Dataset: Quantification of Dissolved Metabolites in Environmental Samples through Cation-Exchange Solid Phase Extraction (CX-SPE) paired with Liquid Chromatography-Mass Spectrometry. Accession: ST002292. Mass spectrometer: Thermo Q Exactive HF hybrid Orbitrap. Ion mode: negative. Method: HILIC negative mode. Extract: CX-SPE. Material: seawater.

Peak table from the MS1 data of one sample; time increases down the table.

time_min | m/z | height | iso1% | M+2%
15.30 | 124.001 | 3.6e4 | - | -
15.32 | 148.062 | 3.5e4 | - | -
15.33 | 155.046 | 4.0e4 | - | -
15.40 | 240.089 | 4.8e4 | - | -
15.40 | 182.047 | 4.6e4 | - | -
15.40 | 153.030 | 4.4e4 | - | -
15.40 | 217.073 | 4.3e4 | - | -
15.40 | 121.059 | 4.1e4 | - | -
15.45 | 194.940 | 4.6e4 | - | -
15.50 | 125.899 | 6.7e4 | - | -
15.51 | 61.996 | 2.8e5 | - | -
15.51 | 114.935 | 8.7e4 | - | -
15.51 | 212.131 | 6.9e4 | - | -
15.51 | 157.011 | 4.9e4 | - | -
15.51 | 138.940 | 3.7e4 | - | -
15.53 | 93.034 | 1.9e5 | - | -
15.53 | 241.085 | 4.6e4 | - | -
15.53 | 229.085 | 4.6e4 | - | -
15.53 | 135.019 | 4.3e4 | - | -
15.53 | 149.054 | 4.0e4 | - | -
15.53 | 222.915 | 3.9e4 | - | -
15.53 | 93.020 | 3.7e4 | - | -
15.53 | 61.010 | 3.5e4 | - | -
15.55 | 123.055 | 2.8e5 | - | -
15.55 | 61.027 | 6.5e4 | - | -
15.55 | 137.046 | 5.7e4 | - | -
15.55 | 235.122 | 3.6e4 | - | -
15.55 | 232.084 | 3.5e4 | - | -
15.56 | 250.037 | 3.9e4 | - | -
15.56 | 339.201 | 3.6e4 | - | -
15.56 | 159.011 | 3.5e4 | - | -
15.60 | 189.040 | 9.2e4 | - | -
15.60 | 76.003 | 8.8e4 | - | -
15.60 | 76.987 | 8.8e4 | - | -
15.60 | 98.035 | 8.4e4 | - | -
15.60 | 158.016 | 4.5e4 | - | -
15.60 | 197.083 | 4.1e4 | - | -
15.60 | 112.003 | 3.7e4 | - | -
15.60 | 84.044 | 3.6e4 | - | -
15.60 | 122.054 | 3.6e4 | - | -
15.61 | 141.000 | 1.3e5 | - | -
15.61 | 94.004 | 7.4e4 | - | -
15.61 | 143.035 | 4.1e4 | - | -
15.61 | 122.024 | 3.6e4 | - | -
15.63 | 176.057 | 5.1e4 | - | -
15.63 | 255.100 | 5.1e4 | - | -
15.63 | 94.040 | 4.6e4 | - | -
15.63 | 122.071 | 4.0e4 | - | -
15.63 | 115.014 | 3.8e4 | - | -
15.64 | 283.629 | 6.3e4 | - | -
15.64 | 146.965 | 6.0e4 | - | -
15.64 | 350.870 | 4.4e4 | - | -
15.66 | 195.992 | 4.9e4 | - | -
15.68 | 61.027 | 6.3e4 | - | -
15.69 | 190.062 | 4.1e4 | - | -
15.69 | 111.008 | 3.8e4 | - | -
15.69 | 187.098 | 3.7e4 | - | -
15.71 | 61.002 | 1.6e5 | - | -
15.71 | 124.001 | 3.9e4 | - | -
15.76 | 61.017 | 1.1e5 | - | -
15.76 | 239.140 | 5.7e4 | - | -
15.76 | 239.872 | 5.2e4 | - | -
15.77 | 175.024 | 1.5e5 | - | -
15.77 | 237.871 | 1.1e5 | - | -
15.77 | 234.872 | 8.7e4 | - | -
15.77 | 164.895 | 7.1e4 | - | -
15.77 | 61.027 | 6.2e4 | - | -
15.79 | 158.892 | 6.7e4 | - | -
15.79 | 109.941 | 5.8e4 | - | -
15.81 | 156.894 | 1.3e5 | - | -
15.81 | 159.893 | 1.2e5 | - | -
15.81 | 161.893 | 6.7e4 | - | -
15.81 | 318.849 | 4.4e4 | - | -
15.82 | 160.892 | 1.2e5 | - | -
15.82 | 212.133 | 7.4e4 | - | -
15.82 | 236.871 | 6.0e4 | - | -
15.84 | 162.893 | 2.2e5 | - | -
15.84 | 240.871 | 1.8e5 | - | -
15.84 | 238.870 | 9.9e4 | - | -
15.84 | 139.937 | 4.2e4 | - | -
15.84 | 207.088 | 3.8e4 | - | -
15.86 | 142.040 | 7.2e4 | - | -
15.86 | 242.873 | 6.9e4 | - | -
15.86 | 172.051 | 5.1e4 | - | -
15.86 | 197.083 | 3.9e4 | - | -
15.86 | 226.074 | 3.8e4 | - | -
15.94 | 114.935 | 1.0e5 | - | -
15.94 | 61.027 | 6.2e4 | - | -
15.95 | 137.940 | 2.7e5 | - | -
15.99 | 141.000 | 1.5e5 | - | -
16.02 | 125.899 | 6.0e4 | - | -
16.02 | 116.982 | 5.3e4 | - | -
16.02 | 169.834 | 4.2e4 | - | -
16.09 | 61.996 | 2.6e5 | - | -
16.09 | 78.958 | 3.8e4 | - | -
16.10 | 187.098 | 4.0e4 | - | -
16.10 | 440.861 | 3.9e4 | - | -
16.10 | 157.086 | 3.5e4 | - | -
16.12 | 121.040 | 1.9e5 | - | -
16.12 | 165.078 | 1.2e5 | - | -
16.12 | 134.071 | 1.1e5 | - | -
16.12 | 140.046 | 1.1e5 | - | -
16.12 | 135.030 | 9.1e4 | - | -
16.12 | 104.024 | 8.9e4 | - | -
16.12 | 160.062 | 8.9e4 | - | -
16.12 | 76.003 | 7.1e4 | - | -
16.12 | 94.040 | 5.8e4 | - | -
16.12 | 272.019 | 5.3e4 | - | -
16.12 | 207.088 | 4.3e4 | - | -
16.12 | 226.073 | 4.2e4 | - | -
16.12 | 224.094 | 4.0e4 | - | -
16.12 | 137.054 | 4.0e4 | - | -
16.12 | 229.084 | 4.0e4 | - | -
16.14 | 227.085 | 5.3e4 | - | -
16.18 | 235.122 | 3.6e4 | - | -
16.20 | 195.906 | 2.4e5 | - | -
16.20 | 161.009 | 8.2e4 | - | -
16.20 | 143.915 | 5.9e4 | - | -
16.22 | 117.928 | 2.6e5 | - | -
16.22 | 99.925 | 1.2e5 | - | -
16.22 | 108.056 | 1.1e5 | - | -
16.22 | 196.062 | 8.4e4 | - | -
16.22 | 182.047 | 5.6e4 | - | -
16.22 | 149.035 | 4.2e4 | - | -
16.22 | 218.068 | 3.9e4 | - | -
16.22 | 215.068 | 3.6e4 | - | -
16.23 | 117.018 | 2.3e5 | - | -
16.25 | 114.933 | 1.4e5 | - | -
16.25 | 118.926 | 9.2e4 | - | -
16.25 | 212.018 | 7.1e4 | - | -
16.25 | 310.878 | 5.6e4 | - | -
16.25 | 273.884 | 4.7e4 | - | -
16.25 | 135.894 | 3.7e4 | - | -
16.27 | 136.891 | 9.3e4 | - | -
16.27 | 192.911 | 6.9e4 | - | -
16.27 | 157.011 | 6.0e4 | - | -
16.27 | 222.915 | 3.5e4 | - | -
16.28 | 272.884 | 1.6e5 | - | -
16.28 | 61.116 | 1.5e5 | - | -
16.28 | 61.027 | 6.2e4 | - | -
16.28 | 196.903 | 5.3e4 | - | -
16.28 | 123.030 | 3.5e4 | - | -
16.30 | 220.084 | 3.9e4 | - | -
16.30 | 135.038 | 3.7e4 | - | -
16.32 | 171.102 | 3.6e4 | - | -
16.35 | 244.084 | 3.6e4 | - | -
16.37 | 135.067 | 6.8e4 | - | -
16.37 | 125.899 | 5.8e4 | - | -
16.37 | 141.030 | 4.4e4 | - | -
16.40 | 61.017 | 8.5e4 | - | -
16.40 | 61.998 | 7.3e4 | - | -
16.40 | 212.131 | 5.7e4 | - | -
16.41 | 298.914 | 6.4e4 | - | -
16.41 | 426.861 | 3.9e4 | - | -
16.41 | 61.010 | 3.8e4 | - | -
16.46 | 136.942 | 1.2e5 | - | -
16.46 | 61.002 | 1.1e5 | - | -
16.46 | 215.094 | 3.9e4 | - | -
16.51 | 110.939 | 7.5e4 | - | -
16.53 | 78.958 | 3.5e4 | - | -
16.55 | 61.027 | 5.7e4 | - | -
16.56 | 112.003 | 3.7e4 | - | -
16.58 | 138.987 | 3.8e4 | - | -
16.58 | 167.836 | 3.6e4 | - | -
16.60 | 139.006 | 7.1e4 | - | -
16.60 | 250.037 | 3.5e4 | - | -
16.61 | 158.016 | 3.6e4 | - | -
16.63 | 125.899 | 5.4e4 | - | -
16.68 | 61.996 | 2.7e5 | - | -
16.68 | 61.116 | 1.4e5 | - | -
16.69 | 137.035 | 1.5e5 | - | -
16.69 | 115.029 | 7.8e4 | - | -
16.69 | 205.073 | 7.4e4 | - | -
16.69 | 199.074 | 6.7e4 | - | -
16.69 | 188.094 | 4.5e4 | - | -
16.69 | 207.088 | 4.0e4 | - | -
16.69 | 151.070 | 3.6e4 | - | -
16.71 | 61.002 | 1.7e5 | - | -
16.71 | 227.088 | 4.6e4 | - | -
16.71 | 138.987 | 4.1e4 | - | -
16.74 | 61.027 | 7.1e4 | - | -
16.76 | 260.929 | 3.9e4 | - | -
16.78 | 123.030 | 3.8e4 | - | -
16.78 | 131.993 | 3.5e4 | - | -
16.79 | 219.088 | 4.2e4 | - | -
16.79 | 156.041 | 4.0e4 | - | -
16.81 | 61.996 | 2.5e5 | - | -
16.81 | 117.091 | 3.8e4 | - | -
16.83 | 212.132 | 6.4e4 | - | -
16.84 | 191.019 | 1.4e5 | - | -
16.84 | 172.070 | 3.9e4 | - | -
16.84 | 108.032 | 3.8e4 | - | -
16.86 | 141.000 | 1.3e5 | - | -
16.86 | 189.041 | 3.6e4 | - | -
16.87 | 158.055 | 4.3e4 | - | -
16.89 | 101.060 | 1.6e5 | - | -
16.89 | 220.936 | 6.5e4 | - | -
16.89 | 61.036 | 5.5e4 | - | -
16.91 | 113.035 | 1.2e5 | - | -
16.91 | 177.041 | 5.2e4 | - | -
16.91 | 141.066 | 4.7e4 | - | -
16.91 | 206.068 | 3.5e4 | - | -
16.92 | 190.062 | 4.1e4 | - | -
16.92 | 282.911 | 3.7e4 | - | -
16.92 | 137.054 | 3.6e4 | - | -
16.92 | 153.030 | 3.5e4 | - | -
16.97 | 244.084 | 3.8e4 | - | -
16.97 | 92.013 | 3.5e4 | - | -
16.99 | 258.922 | 6.6e4 | - | -
16.99 | 218.068 | 4.4e4 | - | -
16.99 | 61.009 | 4.3e4 | - | -
17.01 | 227.089 | 4.8e4 | - | -
17.04 | 212.018 | 6.5e4 | - | -
17.04 | 220.084 | 3.7e4 | - | -
17.06 | 203.057 | 4.5e4 | - | -
17.06 | 224.094 | 3.9e4 | - | -
17.07 | 214.082 | 1.9e5 | - | -
17.07 | 146.072 | 1.6e5 | - | -
17.07 | 89.013 | 1.4e5 | - | -
17.07 | 117.020 | 7.3e4 | - | -
17.07 | 119.035 | 4.0e4 | - | -
17.07 | 230.069 | 3.6e4 | - | -
17.10 | 125.899 | 5.5e4 | - | -
17.14 | 111.008 | 3.7e4 | - | -
17.17 | 197.083 | 4.4e4 | - | -
17.19 | 198.954 | 1.1e5 | - | -
17.20 | 136.942 | 9.9e4 | - | -
17.20 | 61.027 | 6.5e4 | - | -
17.20 | 360.889 | 5.9e4 | - | -
17.22 | 212.132 | 6.0e4 | - | -
17.24 | 426.861 | 3.9e4 | - | -
17.25 | 201.078 | 1.4e5 | - | -
17.25 | 147.030 | 7.7e4 | - | -
17.25 | 143.035 | 6.0e4 | - | -
17.25 | 155.036 | 5.9e4 | - | -
17.25 | 215.094 | 4.7e4 | - | -
17.25 | 121.059 | 3.8e4 | - | -
17.25 | 182.057 | 3.7e4 | - | -
17.25 | 230.068 | 3.6e4 | - | -
17.27 | 212.016 | 6.0e4 | - | -
17.30 | 272.884 | 3.8e4 | - | -
17.32 | 90.970 | 1.7e5 | - | -
17.33 | 136.891 | 3.5e4 | - | -
17.37 | 96.044 | 3.6e4 | - | -
17.40 | 61.009 | 3.7e4 | - | -
17.47 | 89.013 | 1.5e5 | - | -
17.47 | 196.062 | 9.3e4 | - | -
17.47 | 209.009 | 8.4e4 | - | -
17.47 | 115.029 | 8.0e4 | - | -
17.47 | 170.047 | 5.6e4 | - | -
17.47 | 197.083 | 4.8e4 | - | -
17.47 | 190.062 | 4.2e4 | - | -
17.47 | 240.089 | 4.1e4 | - | -
17.47 | 178.073 | 3.7e4 | - | -
17.48 | 158.055 | 4.5e4 | - | -
17.48 | 164.035 | 3.5e4 | - | -
17.50 | 61.116 | 1.6e5 | - | -
17.55 | 320.896 | 9.1e4 | - | -
17.55 | 171.102 | 3.8e4 | - | -
17.55 | 82.960 | 3.5e4 | - | -
17.58 | 61.008 | 4.4e4 | - | -
17.60 | 61.996 | 2.6e5 | - | -
17.60 | 108.032 | 3.7e4 | - | -
17.61 | 61.027 | 6.7e4 | - | -
17.63 | 61.036 | 5.7e4 | - | -
17.63 | 78.958 | 4.9e4 | - | -
17.66 | 94.040 | 5.5e4 | - | -
17.68 | 128.034 | 6.0e4 | - | -
17.70 | 141.000 | 1.3e5 | - | -
17.70 | 61.004 | 6.1e4 | - | -
17.73 | 212.016 | 5.5e4 | - | -
17.73 | 125.071 | 4.6e4 | - | -
17.79 | 212.133 | 6.6e4 | - | -
17.86 | 125.899 | 6.9e4 | - | -
17.86 | 93.019 | 6.0e4 | - | -
17.86 | 192.077 | 5.2e4 | - | -
17.86 | 227.093 | 5.1e4 | - | -
17.86 | 131.043 | 3.5e4 | - | -
17.88 | 214.080 | 2.5e5 | 12 | -
17.88 | 121.029 | 1.5e5 | - | -
17.88 | 104.024 | 8.1e4 | - | -
17.88 | 237.090 | 6.1e4 | - | -
17.88 | 227.088 | 5.6e4 | - | -
17.88 | 155.046 | 4.6e4 | - | -
17.88 | 111.008 | 4.2e4 | - | -
17.88 | 131.061 | 3.6e4 | - | -
17.91 | 61.017 | 1.3e5 | - | -
17.91 | 61.027 | 6.2e4 | - | -
17.91 | 138.987 | 4.9e4 | - | -
17.93 | 112.998 | 6.2e4 | - | -
17.93 | 61.004 | 5.3e4 | - | -
17.93 | 148.062 | 4.5e4 | - | -
17.93 | 93.020 | 4.0e4 | - | -
17.94 | 157.011 | 6.6e4 | - | -
17.94 | 227.105 | 4.0e4 | - | -
17.96 | 123.038 | 3.9e4 | - | -
17.99 | 61.996 | 2.6e5 | - | -
17.99 | 61.001 | 2.5e5 | - | -
17.99 | 89.013 | 1.8e5 | - | -
17.99 | 183.067 | 1.1e5 | - | -
17.99 | 224.094 | 5.6e4 | - | -
17.99 | 230.068 | 5.5e4 | - | -
17.99 | 190.062 | 5.4e4 | - | -
17.99 | 218.068 | 5.2e4 | - | -
17.99 | 220.084 | 4.5e4 | - | -
17.99 | 189.041 | 4.4e4 | - | -
17.99 | 244.084 | 4.2e4 | - | -
17.99 | 151.070 | 4.0e4 | - | -
17.99 | 108.032 | 3.8e4 | - | -
17.99 | 146.046 | 3.7e4 | - | -
17.99 | 139.062 | 3.7e4 | - | -
17.99 | 211.063 | 3.6e4 | - | -
18.01 | 141.000 | 1.6e5 | - | -
18.01 | 200.094 | 8.3e4 | - | -
18.01 | 114.935 | 7.2e4 | - | -
18.01 | 139.006 | 6.8e4 | - | -
18.01 | 243.100 | 6.6e4 | - | -
18.01 | 119.035 | 3.7e4 | - | -
18.01 | 126.019 | 3.7e4 | - | -
18.02 | 108.039 | 9.3e4 | - | -
18.02 | 184.007 | 9.3e4 | - | -
18.02 | 212.019 | 7.0e4 | - | -
18.02 | 147.056 | 6.0e4 | - | -
18.02 | 229.084 | 5.6e4 | - | -
18.02 | 246.100 | 4.6e4 | - | -
18.02 | 215.094 | 4.5e4 | - | -
18.02 | 197.083 | 4.4e4 | - | -
18.02 | 170.028 | 4.1e4 | - | -
18.02 | 96.019 | 3.9e4 | - | -
18.02 | 156.041 | 3.7e4 | - | -
18.04 | 218.105 | 4.4e4 | - | -
18.04 | 84.044 | 4.1e4 | - | -
18.04 | 201.089 | 3.8e4 | - | -
18.06 | 137.046 | 6.2e4 | - | -
18.07 | 61.116 | 1.2e5 | - | -
18.07 | 123.030 | 6.1e4 | - | -
18.07 | 97.003 | 5.5e4 | - | -
18.07 | 346.873 | 3.5e4 | - | -
18.11 | 116.934 | 5.8e4 | - | -
18.12 | 85.040 | 1.1e5 | - | -
18.14 | 114.935 | 8.7e4 | - | -
18.17 | 158.016 | 5.1e4 | - | -
18.19 | 131.043 | 3.8e4 | - | -
18.29 | 61.996 | 2.9e5 | - | -
18.29 | 101.035 | 8.0e4 | - | -
18.29 | 182.057 | 4.6e4 | - | -
18.30 | 98.024 | 2.9e5 | - | -
18.30 | 212.878 | 5.3e4 | - | -
18.30 | 135.038 | 3.9e4 | - | -
18.30 | 178.073 | 3.9e4 | - | -
18.30 | 257.116 | 3.8e4 | - | -
18.32 | 61.017 | 1.2e5 | - | -
18.34 | 143.915 | 4.2e4 | - | -
18.34 | 61.007 | 4.0e4 | - | -
18.34 | 136.014 | 3.7e4 | - | -
18.35 | 125.899 | 6.3e4 | - | -
18.37 | 166.957 | 2.0e5 | - | -
18.37 | 227.092 | 5.2e4 | - | -
18.38 | 117.018 | 6.8e4 | - | -
18.42 | 196.976 | 4.2e4 | - | -
18.43 | 153.066 | 4.6e4 | - | -
18.43 | 119.048 | 3.7e4 | - | -
18.45 | 240.089 | 3.5e4 | - | -
18.48 | 139.062 | 4.4e4 | - | -
18.50 | 61.017 | 1.4e5 | - | -
18.52 | 96.969 | 1.3e5 | - | -
18.52 | 124.001 | 3.5e4 | - | -
18.53 | 61.116 | 1.3e5 | - | -
18.53 | 138.987 | 4.1e4 | - | -
18.55 | 227.088 | 4.4e4 | - | -
18.60 | 170.047 | 3.7e4 | - | -
18.62 | 141.000 | 1.3e5 | - | -
18.66 | 82.960 | 3.8e4 | - | -
18.66 | 109.003 | 3.7e4 | - | -
18.68 | 139.006 | 5.9e4 | - | -
18.70 | 212.131 | 7.4e4 | - | -
18.70 | 114.935 | 7.2e4 | - | -
18.70 | 61.010 | 3.8e4 | - | -
18.75 | 339.905 | 3.8e4 | - | -
18.76 | 246.898 | 3.9e4 | - | -
18.78 | 141.000 | 1.3e5 | - | -
18.78 | 114.935 | 6.8e4 | - | -
18.83 | 132.867 | 1.1e5 | - | -
18.83 | 134.864 | 9.1e4 | - | -
18.83 | 99.925 | 7.3e4 | - | -
18.86 | 117.018 | 5.7e4 | - | -
18.86 | 270.993 | 3.6e4 | - | -
18.88 | 114.935 | 7.1e4 | - | -
18.89 | 61.996 | 2.5e5 | - | -
18.89 | 101.060 | 1.7e5 | - | -
18.89 | 187.098 | 3.9e4 | - | -
18.91 | 137.071 | 4.1e4 | - | -
18.93 | 145.983 | 4.5e4 | - | -
18.93 | 93.017 | 3.8e4 | - | -
18.94 | 115.039 | 9.5e4 | - | -
18.94 | 114.935 | 7.5e4 | - | -
18.94 | 96.019 | 4.1e4 | - | -
18.96 | 98.024 | 2.9e5 | - | -
19.04 | 160.070 | 3.8e4 | - | -
19.04 | 176.065 | 3.7e4 | - | -
